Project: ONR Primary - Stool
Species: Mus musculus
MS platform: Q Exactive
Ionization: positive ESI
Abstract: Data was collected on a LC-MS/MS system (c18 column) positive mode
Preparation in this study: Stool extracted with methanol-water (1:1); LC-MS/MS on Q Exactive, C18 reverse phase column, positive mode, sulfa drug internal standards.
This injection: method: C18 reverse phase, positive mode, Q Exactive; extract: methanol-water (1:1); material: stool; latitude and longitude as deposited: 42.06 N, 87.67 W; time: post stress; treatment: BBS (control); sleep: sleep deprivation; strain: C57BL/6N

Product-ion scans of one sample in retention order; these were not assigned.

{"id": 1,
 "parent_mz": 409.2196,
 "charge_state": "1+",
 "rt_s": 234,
 "data": [[409.2221, 1000], [391.2112, 120], [389.2618, 68], [119.0854, 70], [118.0620, 60], [111.0804, 68], [109.1013, 78], [95.0857, 71], [81.0706, 76], [73.0851, 57], [67.0545, 67], [61.9881, 51]]}

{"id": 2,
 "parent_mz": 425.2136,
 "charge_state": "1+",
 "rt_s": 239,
 "data": [[407.2048, 557], [306.9984, 447], [286.1673, 528], [240.0546, 581], [107.0854, 553], [104.9991, 425], [95.0853, 697], [93.0699, 504], [86.0964, 425], [84.0807, 784], [81.0698, 1000], [70.0653, 389]]}

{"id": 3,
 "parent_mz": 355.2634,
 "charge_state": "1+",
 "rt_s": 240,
 "data": [[355.2632, 1000], [337.2524, 89], [213.1637, 95], [199.1475, 91], [185.1332, 65], [161.1328, 154], [159.1165, 110], [147.9042, 62], [147.1169, 83], [145.1015, 139], [137.0964, 68], [135.1170, 74], [131.0850, 105], [121.1013, 112], [119.0856, 64], [109.1010, 88], [107.0973, 63], [107.0857, 91], [99.0442, 106], [95.0855, 144], [93.0705, 60], [84.0806, 129], [83.0857, 79], [81.0700, 114], [71.9672, 59], [67.0547, 63], [64.9632, 68], [60.0639, 46]]}

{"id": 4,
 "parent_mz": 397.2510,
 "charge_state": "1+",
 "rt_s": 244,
 "data": [[397.2524, 1000], [267.1193, 31], [222.8592, 22], [178.7815, 24], [163.1117, 23], [158.1698, 24], [149.1328, 32], [147.1161, 34], [133.1012, 22], [123.0802, 32], [107.0853, 23], [97.0644, 33], [95.0855, 34], [84.0809, 34], [81.0697, 27], [80.0579, 20]]}

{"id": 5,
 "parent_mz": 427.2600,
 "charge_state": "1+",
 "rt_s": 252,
 "data": [[395.8272, 432], [373.2663, 1000], [173.1329, 506], [122.9048, 500], [107.0859, 612], [105.0699, 463], [95.0855, 607], [84.0810, 465], [81.0700, 674]]}

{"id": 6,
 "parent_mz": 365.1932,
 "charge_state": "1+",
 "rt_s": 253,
 "data": [[365.1931, 1000], [347.2188, 35], [318.2066, 65], [313.8636, 33], [163.1103, 29], [139.8590, 31], [124.0405, 31], [104.0817, 29], [97.9995, 31], [95.0855, 61], [84.0805, 36], [81.0699, 43], [67.0549, 30]]}

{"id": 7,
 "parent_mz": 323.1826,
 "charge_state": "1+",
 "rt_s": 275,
 "data": [[323.1821, 1000], [290.2109, 30], [208.8103, 13], [193.1216, 18], [175.1117, 15], [129.9323, 13], [123.0806, 14], [121.1004, 16], [107.0855, 28], [95.0856, 31], [93.0699, 25], [81.0699, 31], [79.0543, 14], [67.0545, 14], [55.0547, 13]]}

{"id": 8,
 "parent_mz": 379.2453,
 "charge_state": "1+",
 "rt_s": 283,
 "data": [[379.2491, 1000], [361.2891, 116], [291.0738, 54], [251.9219, 52], [121.1018, 68], [109.1012, 63], [107.0855, 60], [95.0858, 63], [93.0701, 70], [81.0700, 74], [79.0543, 49], [71.0860, 50]]}

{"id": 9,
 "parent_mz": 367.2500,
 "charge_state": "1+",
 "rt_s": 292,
 "data": [[367.2460, 1000], [131.0850, 68], [130.9026, 90], [113.0961, 69], [105.0806, 68], [103.0957, 75], [95.0852, 113]]}

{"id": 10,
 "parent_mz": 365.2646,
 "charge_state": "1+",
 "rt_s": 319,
 "data": [[365.2668, 1000], [344.7438, 23], [319.7988, 22], [133.1016, 32], [95.0854, 37], [94.8611, 26], [81.0700, 41], [79.0545, 22]]}

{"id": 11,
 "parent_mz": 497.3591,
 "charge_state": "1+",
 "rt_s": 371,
 "data": [[462.2671, 1000], [402.1859, 885], [140.0878, 686], [118.9126, 790]]}

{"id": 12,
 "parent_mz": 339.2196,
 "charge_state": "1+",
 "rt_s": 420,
 "data": [[339.2203, 1000], [321.2101, 571], [84.2107, 71], [71.4836, 65], [52.6554, 57], [52.5489, 58], [51.8670, 49]]}

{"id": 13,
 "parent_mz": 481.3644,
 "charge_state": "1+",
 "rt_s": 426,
 "data": [[481.3652, 1000], [463.2735, 65], [337.2540, 59], [126.0218, 145], [57.0492, 25]]}

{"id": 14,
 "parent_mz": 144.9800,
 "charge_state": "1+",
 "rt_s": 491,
 "data": [[121.9660, 1000], [103.9555, 123], [62.9294, 197]]}

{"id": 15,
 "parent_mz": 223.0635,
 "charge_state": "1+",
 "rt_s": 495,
 "data": [[223.0636, 1000], [207.0327, 162], [153.0742, 141], [150.0182, 151]]}

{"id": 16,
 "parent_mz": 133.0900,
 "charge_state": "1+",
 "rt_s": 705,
 "data": [[123.9643, 524], [110.0601, 171], [89.0596, 1000], [64.9276, 803]]}

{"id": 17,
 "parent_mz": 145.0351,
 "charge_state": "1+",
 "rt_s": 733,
 "data": [[122.0191, 1000], [121.9661, 307], [97.0075, 75], [84.9597, 124], [62.9294, 55]]}
